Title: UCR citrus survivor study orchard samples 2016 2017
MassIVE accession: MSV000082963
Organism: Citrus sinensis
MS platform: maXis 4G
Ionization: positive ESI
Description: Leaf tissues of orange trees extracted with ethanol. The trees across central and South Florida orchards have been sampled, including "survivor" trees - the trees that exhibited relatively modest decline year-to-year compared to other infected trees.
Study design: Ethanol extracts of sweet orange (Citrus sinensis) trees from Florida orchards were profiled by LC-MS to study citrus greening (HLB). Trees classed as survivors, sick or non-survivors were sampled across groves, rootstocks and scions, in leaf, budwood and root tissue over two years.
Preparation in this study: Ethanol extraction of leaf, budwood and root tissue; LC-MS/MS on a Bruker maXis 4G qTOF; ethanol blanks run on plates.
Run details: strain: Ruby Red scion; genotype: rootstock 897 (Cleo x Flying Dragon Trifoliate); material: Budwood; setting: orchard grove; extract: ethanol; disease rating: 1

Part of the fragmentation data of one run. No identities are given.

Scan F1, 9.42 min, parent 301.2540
mz = { 301.2540, 282.2805, 283.2830, 282.2459, 282.3526, 247.2434, 265.2539, 205.9697, 271.0797, 187.8234, 211.0583, 178.8019, 111.0812, 196.1414, 206.0722, 85.1056, 97.0643, 280.1634 };
rel = { 100, 97, 28, 9, 8, 7, 7, 6, 6, 6, 6, 6, 5, 5, 5, 5, 5, 5 };

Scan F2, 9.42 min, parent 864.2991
mz = { 304.2618, 301.2548, 582.5280, 301.7576, 441.8896, 442.3839, 583.0267, 305.2663, 583.5336, 302.2575, 584.0302, 723.1661, 340.1575, 442.8141, 398.1469, 170.1226, 338.2412, 582.8882 };
rel = { 100, 67, 64, 55, 52, 43, 28, 14, 12, 12, 10, 8, 8, 7, 6, 5, 5, 5 };

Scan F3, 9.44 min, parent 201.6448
mz = { 188.1362, 179.1307, 170.1299, 135.9937, 190.1322, 162.8907, 155.9709, 192.0511, 174.0473, 177.9780, 187.0675, 147.1127, 159.9662 };
rel = { 100, 95, 70, 52, 52, 46, 43, 36, 34, 32, 29, 27, 27 };

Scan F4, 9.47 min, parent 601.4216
mz = { 601.4189, 221.1534, 209.1350, 255.1789, 197.1341, 211.1482, 583.4226, 157.1023, 137.0960, 119.0853, 172.1232, 167.1083, 189.1275, 599.4155, 181.1171, 269.1922, 216.1465, 194.1107 };
rel = { 100, 39, 31, 29, 26, 26, 26, 25, 24, 24, 22, 21, 21, 21, 20, 20, 20, 19 };

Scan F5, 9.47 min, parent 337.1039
mz = { 337.1031, 303.0612, 147.0044, 109.0737, 172.0252, 332.8354, 290.8746, 320.1345, 123.1187, 205.0318, 274.0460, 333.8208, 167.8698, 266.9492, 318.8687, 268.1186 };
rel = { 100, 10, 8, 8, 8, 8, 7, 7, 6, 6, 6, 6, 6, 6, 5, 5 };

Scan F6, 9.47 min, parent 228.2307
mz = { 228.2319, 175.0389, 145.0852, 199.0431, 205.9727, 160.0515, 137.0985, 187.9905, 186.9782, 114.9717, 213.0536, 216.1638, 114.9489, 134.9813, 162.9610, 162.9986, 204.9686, 119.9727 };
rel = { 100, 14, 8, 7, 7, 7, 7, 7, 6, 5, 5, 5, 5, 5, 5, 4, 4, 4 };

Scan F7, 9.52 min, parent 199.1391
mz = { 163.1504, 181.1632, 83.0804, 187.8090, 123.0849, 137.9636, 164.1504, 174.9606 };
rel = { 100, 84, 63, 50, 40, 29, 29, 23 };

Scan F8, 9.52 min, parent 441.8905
mz = { 301.2537, 441.8919, 301.7568, 302.2660, 310.7552, 304.2553, 293.2421, 179.1176, 178.8071, 249.0842, 364.1913, 403.1864, 421.2758, 301.2097, 424.2166, 161.1158, 268.1559, 321.7816 };
rel = { 100, 49, 32, 5, 4, 4, 4, 3, 3, 3, 3, 3, 3, 3, 3, 3, 3, 3 };

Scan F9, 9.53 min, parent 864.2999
mz = { 301.2535, 582.5270, 583.0294, 441.8888, 301.7550, 304.2600, 583.5278, 442.3926, 310.2573, 442.8959, 302.2552, 305.2644, 584.0330, 585.0269, 303.2520, 582.9647, 443.8923, 443.3938 };
rel = { 100, 71, 40, 39, 38, 37, 20, 18, 8, 6, 6, 5, 5, 4, 4, 3, 3, 2 };

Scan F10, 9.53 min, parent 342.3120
mz = { 301.2538, 282.2793, 301.7568, 283.2782, 265.2533, 302.2546, 247.2462, 156.1370, 142.1240, 95.0874, 188.1328, 183.1595, 209.1776, 97.1047, 183.0568, 199.1380, 173.9975, 179.1291 };
rel = { 100, 83, 38, 16, 10, 9, 8, 7, 7, 7, 6, 6, 5, 5, 5, 5, 5, 5 };

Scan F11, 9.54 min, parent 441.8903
mz = { 301.2541, 441.8895, 301.7549, 179.1280, 301.2049, 321.7629, 381.2002, 330.7629, 440.2771, 190.1328, 283.2831, 299.7015, 355.2171, 162.9083, 210.0181, 337.2077, 160.0316, 174.0055 };
rel = { 100, 72, 43, 13, 8, 7, 6, 5, 5, 5, 5, 5, 5, 5, 5, 5, 5, 5 };

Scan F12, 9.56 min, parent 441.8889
mz = { 301.2530, 301.7549, 441.8883, 282.2831, 337.2039, 301.2202, 304.2651, 302.2559, 125.8701, 310.2582, 399.1949, 338.9460, 162.9043, 303.7545, 322.2718, 419.2111, 310.2306, 423.1967 };
rel = { 100, 96, 85, 25, 21, 16, 15, 14, 14, 13, 12, 11, 11, 10, 10, 9, 9, 8 };

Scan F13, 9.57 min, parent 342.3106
mz = { 301.2525, 282.2806, 301.7567, 283.2834, 302.2585, 83.0890, 128.1041, 188.1364, 321.7644, 149.1294, 97.1021, 247.2327, 282.2083, 322.2753, 337.2097, 303.2386, 95.0861, 247.2760 };
rel = { 100, 84, 30, 20, 10, 10, 9, 9, 8, 7, 6, 5, 5, 5, 5, 5, 5, 5 };

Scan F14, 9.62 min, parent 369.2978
mz = { 369.3007, 322.7710, 261.2291, 321.8624, 274.9385, 339.1836, 138.8328, 139.1493, 261.1668, 304.2645, 109.1037, 181.2010, 90.9782, 339.2328, 358.2536, 280.8673, 308.9305, 181.9443 };
rel = { 100, 7, 6, 6, 6, 5, 5, 5, 4, 4, 4, 4, 4, 4, 3, 3, 3, 3 };

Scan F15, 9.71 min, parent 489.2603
mz = { 489.2586, 209.2027, 418.8200, 446.8292, 306.9599, 172.1194, 337.1383, 343.0739, 150.9408, 487.3377, 427.8929, 184.8869, 317.8542, 428.8247, 442.1390, 186.0263, 185.0225, 257.9624 };
rel = { 100, 7, 7, 7, 5, 5, 5, 5, 5, 5, 4, 4, 4, 4, 4, 3, 3, 3 };

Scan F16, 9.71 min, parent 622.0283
mz = { 622.0295, 540.0119, 393.9674, 477.9863, 268.9851, 287.9460, 246.9223, 107.0973, 227.0999, 146.0896, 334.9339, 417.8952, 619.3188, 312.2262, 177.1641, 247.9291, 403.9619, 530.8370 };
rel = { 100, 15, 13, 12, 9, 9, 7, 7, 6, 6, 6, 6, 6, 6, 5, 5, 5, 5 };

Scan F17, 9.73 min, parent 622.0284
mz = { 622.0266, 558.0254, 109.0989, 393.9730, 182.0936, 230.9745, 285.8005, 552.6418, 303.0275, 449.0429, 205.1072, 370.9641, 487.2466, 245.9466, 353.9554, 391.1883, 434.8558, 588.5610 };
rel = { 100, 11, 7, 6, 6, 5, 5, 5, 5, 5, 4, 4, 4, 4, 4, 4, 4, 4 };

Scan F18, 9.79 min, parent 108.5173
mz = { 98.0139, 96.0129, 107.0172, 87.0035, 78.9976, 83.0668, 97.0098 };
rel = { 100, 55, 45, 36, 33, 33, 29 };

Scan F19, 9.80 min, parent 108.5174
mz = { 96.0094, 97.0158, 98.0156, 86.0874, 104.0186, 89.9521 };
rel = { 100, 51, 51, 48, 38, 31 };

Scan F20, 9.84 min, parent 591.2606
mz = { 591.2608, 487.2495, 589.2499, 531.2372, 445.2441, 532.2440, 489.2489, 473.2226, 444.2390, 488.2587, 485.2207, 415.1912, 429.2222, 459.2151, 504.2885, 447.5121, 457.2008, 89.0604 };
rel = { 100, 12, 9, 4, 3, 3, 3, 3, 3, 3, 3, 2, 2, 2, 2, 2, 2, 2 };

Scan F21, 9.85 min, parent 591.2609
mz = { 591.2610, 487.2455, 533.2531, 488.2584, 460.2211, 532.2507, 448.2208, 461.2278, 473.2367, 505.2256, 506.2281, 531.2371, 589.2283, 417.1909, 489.2239, 446.2097, 432.1985, 433.2325 };
rel = { 100, 21, 17, 15, 14, 11, 9, 8, 8, 7, 7, 7, 7, 6, 6, 6, 6, 5 };

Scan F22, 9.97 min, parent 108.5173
mz = { 87.0027, 97.0108, 98.0144, 96.0088, 82.9974, 95.0122 };
rel = { 100, 77, 60, 56, 29, 21 };

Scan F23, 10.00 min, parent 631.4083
mz = { 241.2144, 245.1375, 427.3057, 431.2243, 613.3893, 242.2155, 373.1831, 187.0940, 183.1747, 374.1866, 241.0971, 246.1407, 428.3127, 187.0641, 467.3179, 614.3654, 614.3932, 376.2054 };
rel = { 100, 51, 35, 21, 20, 17, 16, 14, 12, 10, 7, 6, 6, 6, 6, 6, 6, 5 };

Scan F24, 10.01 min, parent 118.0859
mz = { 118.0858, 94.9441 };
rel = { 100, 7 };

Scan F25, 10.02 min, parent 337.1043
mz = { 335.1850, 337.1077, 319.2736, 261.0616, 307.1875, 86.0578, 129.0568, 224.0824, 156.9974, 175.9052, 331.2226, 195.8004, 203.0176, 334.3105, 132.0891, 200.8885, 221.9636, 241.2156 };
rel = { 100, 96, 21, 16, 14, 12, 11, 11, 11, 11, 10, 10, 10, 9, 8, 8, 8, 8 };

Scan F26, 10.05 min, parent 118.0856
mz = { 118.0844, 76.9307, 78.9996, 95.9406 };
rel = { 100, 23, 13, 10 };

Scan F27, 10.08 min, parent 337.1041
mz = { 337.1061, 331.2155, 335.2230, 208.2456, 109.0971, 85.1002, 200.8819, 254.8937, 210.8848, 98.9802, 193.7786, 313.2034, 303.2332, 335.1797, 257.2418, 311.8866, 231.8681, 289.9734 };
rel = { 100, 18, 8, 6, 5, 5, 4, 4, 4, 4, 3, 3, 3, 3, 3, 3, 3, 3 };

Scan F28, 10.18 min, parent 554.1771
mz = { 371.0998, 355.0692, 225.0424, 223.0658, 299.0601, 372.1020, 300.0646, 356.0658, 297.0838, 285.0139, 207.0352, 536.9969, 224.0655, 373.1041, 281.0550, 539.5082, 227.0389, 552.4235 };
rel = { 100, 56, 49, 48, 40, 34, 27, 24, 22, 21, 18, 18, 17, 15, 15, 13, 12, 10 };

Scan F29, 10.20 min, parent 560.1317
mz = { 560.1289, 372.0980, 225.0643, 228.0401, 227.0369, 300.0661, 319.8030, 352.2561, 357.0656, 375.0980, 392.8712, 358.0611, 263.2499, 517.9754, 550.3176, 167.0533, 286.9973, 224.0309 };
rel = { 100, 14, 12, 12, 11, 9, 8, 8, 7, 7, 6, 6, 5, 5, 5, 5, 5, 5 };

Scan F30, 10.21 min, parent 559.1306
mz = { 559.1294, 373.0995, 372.0977, 357.0747, 285.0114, 300.0608, 299.0765, 371.1021, 223.0663, 374.0986, 224.0607, 225.0613, 227.0445, 226.0469, 416.7894, 355.0760, 302.0534, 359.2754 };
rel = { 100, 18, 11, 10, 8, 8, 7, 6, 6, 6, 5, 5, 5, 4, 4, 4, 3, 3 };

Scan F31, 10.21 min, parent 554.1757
mz = { 371.1021, 225.0435, 223.0638, 355.0691, 285.0082, 299.0598, 372.0992, 224.0679, 297.0811, 281.0514, 226.0460, 356.0760, 207.0324, 357.0621, 283.0284, 209.0149, 91.0558, 373.0916 };
rel = { 100, 85, 73, 56, 49, 34, 32, 27, 24, 19, 18, 16, 15, 14, 13, 12, 11, 9 };

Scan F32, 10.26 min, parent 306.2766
mz = { 306.2780, 243.9187, 240.9099, 242.1678, 282.8944, 180.1371, 236.1234, 261.0562, 238.7384, 284.0938, 164.9112, 281.9053, 230.8712, 258.9194, 261.9312, 304.2026, 282.9283, 196.8602 };
rel = { 100, 13, 10, 10, 10, 9, 9, 8, 7, 7, 6, 5, 5, 5, 5, 5, 5, 5 };

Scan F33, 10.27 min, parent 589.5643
mz = { 306.2755, 307.2779, 374.7430, 143.9960, 570.1591, 588.0161, 312.2671, 518.6292, 352.7934, 545.2036, 238.8850, 546.1261, 254.8905, 317.1111, 533.2474, 308.2666, 205.9207, 307.1824 };
rel = { 100, 20, 5, 5, 5, 5, 4, 4, 4, 4, 4, 4, 3, 3, 3, 3, 3, 3 };

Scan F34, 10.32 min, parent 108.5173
mz = { 98.0119, 87.0073, 96.0081, 86.0067 };
rel = { 100, 34, 29, 14 };

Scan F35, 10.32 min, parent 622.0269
mz = { 622.0233, 352.9409, 475.9862, 540.0038, 191.9592, 292.9418, 351.9535, 306.9435, 413.9948, 349.9631, 477.9901, 245.9529, 267.8585, 378.7978, 290.9404, 513.3557, 393.9697, 434.3478 };
rel = { 100, 15, 10, 8, 8, 7, 6, 6, 6, 6, 6, 6, 5, 5, 5, 5, 5, 5 };

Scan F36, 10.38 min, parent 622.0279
mz = { 310.3097, 311.3125, 622.0289, 293.2834, 275.2758, 111.1169, 83.0879, 312.3172 };
rel = { 100, 24, 10, 8, 5, 4, 2, 2 };

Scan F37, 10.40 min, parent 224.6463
mz = { 200.1312, 141.9842, 200.9722, 116.9731, 139.9873, 184.9827, 83.0831, 131.9717, 213.1355, 212.1348, 86.0589, 115.0213, 154.0142, 84.0900, 185.0324, 158.0793, 125.0402, 160.9879 };
rel = { 100, 49, 37, 27, 27, 26, 23, 21, 19, 18, 18, 18, 17, 16, 16, 15, 14, 14 };

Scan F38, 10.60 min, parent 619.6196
mz = { 310.3097, 287.9492, 311.3170, 407.8263, 583.3840, 217.9120, 246.1133, 520.0164, 536.6460, 139.1055, 275.2728, 128.9546, 169.1595, 310.2443, 143.1216, 286.9443, 333.2489, 341.2075 };
rel = { 100, 16, 14, 9, 8, 8, 8, 7, 7, 7, 7, 7, 7, 7, 6, 6, 6, 6 };

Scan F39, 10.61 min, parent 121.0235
mz = { 109.0185, 111.0210, 118.0241, 102.0326, 119.0074, 114.9798, 80.9293, 115.0057, 121.0258, 116.9981, 103.8470 };
rel = { 100, 92, 78, 46, 46, 33, 30, 24, 24, 20, 13 };

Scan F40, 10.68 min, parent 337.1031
mz = { 337.1062, 319.3006, 162.9919, 255.9050, 81.0697, 231.0270, 212.2027, 333.8615, 297.8782, 270.1518, 307.9095, 83.0785, 221.0547, 318.2500, 111.1136, 182.8611, 312.9009, 117.9598 };
rel = { 100, 18, 12, 11, 11, 9, 9, 8, 8, 7, 6, 6, 6, 6, 6, 5, 5, 5 };

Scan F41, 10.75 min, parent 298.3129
mz = { 111.1222, 258.2774, 83.0845, 207.8834, 252.0378, 271.9164, 211.0369, 257.2271, 210.8846, 235.8956, 269.9276, 233.8743, 295.1542, 251.9377, 253.8903, 231.0985, 251.9096, 256.9084 };
rel = { 100, 100, 87, 87, 87, 84, 72, 72, 66, 63, 63, 59, 59, 56, 56, 53, 53, 53 };

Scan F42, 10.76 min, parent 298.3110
mz = { 298.3117, 89.0222, 256.9155, 233.8984, 90.9828, 235.8923, 259.8975, 296.2924, 117.9597, 253.9034, 269.1437, 288.1960, 184.8949, 253.8526, 115.1119, 254.2830, 174.9502, 257.0272 };
rel = { 100, 23, 15, 10, 7, 7, 6, 6, 6, 6, 5, 5, 5, 5, 4, 4, 4, 4 };

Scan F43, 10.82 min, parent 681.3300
mz = { 635.2900, 575.2667, 636.2898, 681.3316, 637.2966, 576.2714, 398.1550, 131.8545, 349.7306, 461.2419, 204.0696, 467.3815, 609.3519, 288.1716, 431.1919, 431.2131, 534.2269, 529.0938 };
rel = { 100, 58, 43, 15, 12, 11, 7, 7, 6, 6, 6, 6, 6, 6, 6, 5, 5, 5 };

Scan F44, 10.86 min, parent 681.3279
mz = { 635.2870, 575.2615, 636.3068, 487.1909, 576.2675, 430.1793, 239.1451, 636.2650, 635.2146, 87.0430, 636.2297, 171.1041, 501.2569, 233.2220, 572.2169, 637.6727, 459.1670, 145.1046 };
rel = { 100, 69, 35, 33, 28, 25, 24, 20, 16, 16, 15, 15, 14, 14, 14, 13, 12, 12 };

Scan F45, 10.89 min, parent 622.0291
mz = { 622.0311, 539.9998, 558.0172, 245.9390, 478.0000, 565.6847, 241.9477, 274.9347, 227.1216, 228.9675, 358.7976, 373.9567, 234.9572, 267.9425, 227.9231, 290.8219, 287.9488, 327.9502 };
rel = { 100, 11, 9, 7, 5, 5, 5, 5, 4, 4, 4, 4, 3, 3, 3, 3, 3, 3 };

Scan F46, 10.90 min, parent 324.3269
mz = { 324.3280, 97.1000, 307.2913, 233.9011, 217.8960, 279.9130, 282.3144, 284.2730, 170.1528, 238.8822, 261.8859, 86.0564, 210.8871, 301.9041, 111.0793, 115.0762, 243.8790, 95.0843 };
rel = { 100, 26, 16, 15, 13, 12, 12, 10, 9, 9, 9, 8, 8, 8, 8, 7, 7, 6 };

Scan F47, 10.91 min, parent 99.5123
mz = { 97.0106, 98.0082, 83.9977, 96.0135, 88.0037, 97.9575, 89.0015, 87.0061 };
rel = { 100, 22, 21, 21, 18, 15, 13, 12 };

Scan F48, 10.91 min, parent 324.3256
mz = { 324.3293, 261.8937, 279.9036, 192.8700, 139.1096, 220.8680, 281.8979, 289.2970, 83.0835, 97.0641, 100.0787, 201.8992, 307.2909, 151.1297, 156.1399, 187.1948, 98.9824, 262.9034 };
rel = { 100, 40, 24, 15, 13, 12, 12, 10, 10, 10, 9, 9, 9, 8, 8, 8, 8, 8 };

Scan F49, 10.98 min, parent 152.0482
mz = { 133.9735 };
rel = { 100 };

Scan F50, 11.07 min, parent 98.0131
mz = { 97.0082, 98.0108, 97.0730, 97.1106 };
rel = { 100, 29, 15, 10 };

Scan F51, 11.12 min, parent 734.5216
mz = { 734.5220, 570.5125, 680.5665, 138.1312, 549.4838, 571.5164, 554.5652, 673.0586, 298.2845, 404.7593, 570.5491, 609.5727, 510.9855, 221.1043, 547.7621, 215.1774, 262.2369, 395.6909 };
rel = { 100, 10, 9, 7, 7, 6, 5, 5, 5, 5, 5, 5, 5, 4, 4, 4, 4, 4 };

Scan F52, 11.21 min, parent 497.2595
mz = { 335.1486, 337.1495, 336.1520, 189.0065, 335.2553, 174.9898, 85.0273, 333.1541, 169.0161, 332.1538, 337.2570, 454.7309, 443.2906, 281.0866, 435.7566, 171.9976, 142.9943, 225.0413 };
rel = { 100, 49, 49, 42, 39, 38, 35, 26, 25, 24, 22, 21, 20, 19, 17, 17, 16, 16 };

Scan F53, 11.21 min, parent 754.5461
mz = { 754.5438, 184.0749, 529.6716, 129.0728, 140.9587, 426.9507, 500.3310, 752.0297, 185.1329, 299.2500, 542.0485, 426.8081, 631.5056, 145.9901, 311.1284, 584.3184, 730.0067, 432.9320 };
rel = { 100, 9, 4, 3, 3, 3, 3, 3, 3, 3, 3, 3, 3, 3, 3, 2, 2, 2 };

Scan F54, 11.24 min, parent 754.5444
mz = { 754.5455, 184.0705, 244.8483, 744.4273, 528.3066, 677.1684, 196.9961, 334.3110, 289.1502, 524.0424, 747.2943, 752.5349, 561.1104, 694.7602, 439.3339, 500.2665, 592.4849, 692.4673 };
rel = { 100, 6, 2, 1, 1, 1, 1, 1, 1, 1, 1, 1, 1, 1, 1, 1, 1, 1 };

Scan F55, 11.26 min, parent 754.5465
mz = { 754.5436, 184.0722, 751.5577, 502.3272, 574.4965, 137.0542, 175.1313, 574.4641, 518.6848, 241.0582, 227.0307, 592.4679, 713.1464, 314.2837, 441.0960, 534.7999, 87.0472, 182.9245 };
rel = { 100, 3, 1, 1, 1, 1, 1, 1, 1, 1, 1, 1, 1, 1, 1, 1, 1, 1 };

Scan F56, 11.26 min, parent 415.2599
mz = { 394.7453, 403.7502, 404.2484, 395.7458, 393.2523, 393.7576, 355.2064, 402.2568, 97.0288, 250.0415, 395.2444, 321.1977, 221.0456, 196.0269, 173.0091, 262.0578, 403.2222, 248.0233 };
rel = { 100, 81, 37, 35, 28, 28, 24, 18, 17, 16, 15, 14, 14, 13, 13, 13, 13, 13 };

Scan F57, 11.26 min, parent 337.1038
mz = { 337.1035, 335.3217, 109.1001, 335.2130, 83.0866, 252.9465, 139.9867, 323.7296, 275.8716, 153.1654, 280.0250, 289.8782, 296.3376, 297.1156, 283.8271, 284.9005 };
rel = { 100, 23, 11, 11, 11, 10, 9, 9, 8, 8, 8, 8, 8, 7, 5, 4 };

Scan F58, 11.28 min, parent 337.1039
mz = { 337.1061, 103.0798, 321.3179, 335.3156, 241.2323, 221.0326, 170.1590, 93.0711, 210.8823, 254.8662, 204.8832, 280.9095, 326.9042, 185.1352, 294.1311, 273.8913, 335.2700, 111.0794 };
rel = { 100, 12, 10, 10, 10, 10, 9, 9, 9, 8, 8, 7, 7, 7, 7, 7, 7, 6 };

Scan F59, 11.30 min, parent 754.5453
mz = { 754.5433, 184.0713, 621.3154, 137.0957, 125.0005, 125.0783, 453.0895, 725.7402, 87.0421, 144.0772, 690.5730, 117.0939, 338.2634, 525.6765, 221.0268, 505.2796, 711.9750, 120.0829 };
rel = { 100, 49, 11, 10, 10, 9, 8, 8, 8, 8, 8, 7, 7, 7, 7, 7, 7, 7 };

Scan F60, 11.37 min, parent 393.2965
mz = { 393.2996, 316.8034, 135.0861, 121.0616, 346.7979, 153.1294, 244.0834, 363.2498, 264.8298, 368.2032, 311.1435, 391.2002, 195.0381, 90.9751, 149.0228, 370.8516, 284.1288, 369.8430 };
rel = { 100, 15, 9, 8, 8, 8, 6, 6, 6, 6, 6, 6, 5, 5, 5, 5, 5, 5 };

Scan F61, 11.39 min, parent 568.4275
mz = { 568.4213, 145.1002, 310.2226, 133.0988, 277.1935, 235.1415, 207.1105, 404.4388, 565.5695, 229.0927, 234.1409, 309.3208, 498.8669, 209.1345, 121.0881, 130.0788, 157.1002, 477.3741 };
rel = { 100, 30, 24, 22, 22, 19, 19, 18, 18, 17, 17, 17, 16, 15, 14, 14, 14, 14 };

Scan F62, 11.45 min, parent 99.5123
mz = { 97.0094, 99.5131, 88.0048, 90.5049, 88.1775, 92.9443 };
rel = { 100, 81, 45, 32, 20, 19 };

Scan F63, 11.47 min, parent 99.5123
mz = { 97.0099, 88.0057, 98.0058, 83.9983 };
rel = { 100, 57, 43, 29 };

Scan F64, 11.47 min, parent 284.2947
mz = { 284.2958, 261.8954, 279.9081, 263.8890, 281.8951, 228.9033, 253.9036, 282.2827, 83.0846, 228.8637, 267.1231, 80.0575, 191.1863, 240.2628, 251.9086, 81.0655, 216.9170, 229.8947 };
rel = { 100, 26, 15, 6, 5, 5, 5, 5, 5, 5, 4, 4, 4, 4, 4, 3, 3, 3 };

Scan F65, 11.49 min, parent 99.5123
mz = { 97.0107, 78.9995, 97.0620 };
rel = { 100, 45, 16 };

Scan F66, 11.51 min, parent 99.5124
mz = { 97.0084, 83.9966, 96.9802, 98.0081, 92.9477, 74.9367, 88.0055 };
rel = { 100, 20, 18, 17, 16, 15, 14 };

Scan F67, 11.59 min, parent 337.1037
mz = { 337.1029, 296.3329, 100.0728, 216.8933, 142.9946, 294.1793, 111.1128, 311.8807, 195.0946, 197.0466, 226.9371, 132.8721, 135.9900, 190.8965, 293.9415, 333.8646, 204.0851, 237.2267 };
rel = { 100, 13, 11, 11, 10, 10, 10, 10, 9, 9, 9, 8, 7, 7, 7, 6, 6, 6 };

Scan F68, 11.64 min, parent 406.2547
mz = { 394.7467, 385.7380, 85.0283, 395.7410, 384.2423, 386.2460, 387.2375, 387.7484, 386.7669, 145.0498, 395.2368, 162.0210, 171.9956, 375.2320, 97.0202, 146.0494, 396.7439, 207.0385 };
rel = { 100, 69, 36, 23, 22, 21, 21, 18, 18, 17, 15, 15, 14, 14, 13, 13, 13, 13 };

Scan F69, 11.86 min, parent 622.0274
mz = { 622.0311, 289.9430, 351.9586, 190.8980, 417.9595, 619.3647, 90.9809, 332.9570, 475.9939, 413.9724, 540.0021, 109.0621, 167.9390, 184.8912, 355.2147, 393.9649, 241.9496, 367.1948 };
rel = { 100, 11, 8, 6, 6, 6, 6, 6, 6, 6, 5, 5, 5, 5, 5, 4, 4, 4 };

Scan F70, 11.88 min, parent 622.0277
mz = { 622.0258, 287.9484, 540.0004, 241.9397, 331.9569, 182.9694, 186.9618, 475.9912, 251.9238, 352.9501, 143.0764, 351.9841, 302.8210, 415.9684, 541.0209, 272.9256, 269.9962, 434.7348 };
rel = { 100, 15, 13, 10, 8, 8, 8, 7, 6, 6, 6, 6, 5, 5, 5, 5, 5, 5 };

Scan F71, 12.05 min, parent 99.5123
mz = { 99.5126, 97.0096, 88.0024, 90.6744, 88.5036, 92.9534 };
rel = { 100, 90, 67, 29, 23, 21 };

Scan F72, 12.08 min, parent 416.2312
mz = { 286.1253, 335.1518, 83.0881, 121.1024, 135.1163, 95.0873, 333.1582, 221.0813, 287.1202, 293.9426, 176.9690, 79.0531, 258.1101, 410.1997, 209.0678, 81.0686, 261.2268, 109.1042 };
rel = { 100, 43, 30, 30, 29, 26, 26, 26, 26, 24, 22, 20, 19, 19, 18, 17, 17, 16 };

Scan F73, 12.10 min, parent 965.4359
mz = { 797.5175, 798.5201, 797.4506, 519.2910, 799.5085, 335.2544, 797.3966, 326.8550, 929.5879, 221.0434, 319.2648, 188.0942, 139.1093, 403.7562, 752.6046, 799.6152, 358.8774, 421.1458 };
rel = { 100, 43, 15, 12, 11, 5, 5, 4, 3, 3, 3, 3, 3, 3, 3, 3, 3, 3 };

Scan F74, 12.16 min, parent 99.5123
mz = { 97.0099, 98.0046, 82.9377, 89.0018 };
rel = { 100, 20, 19, 9 };
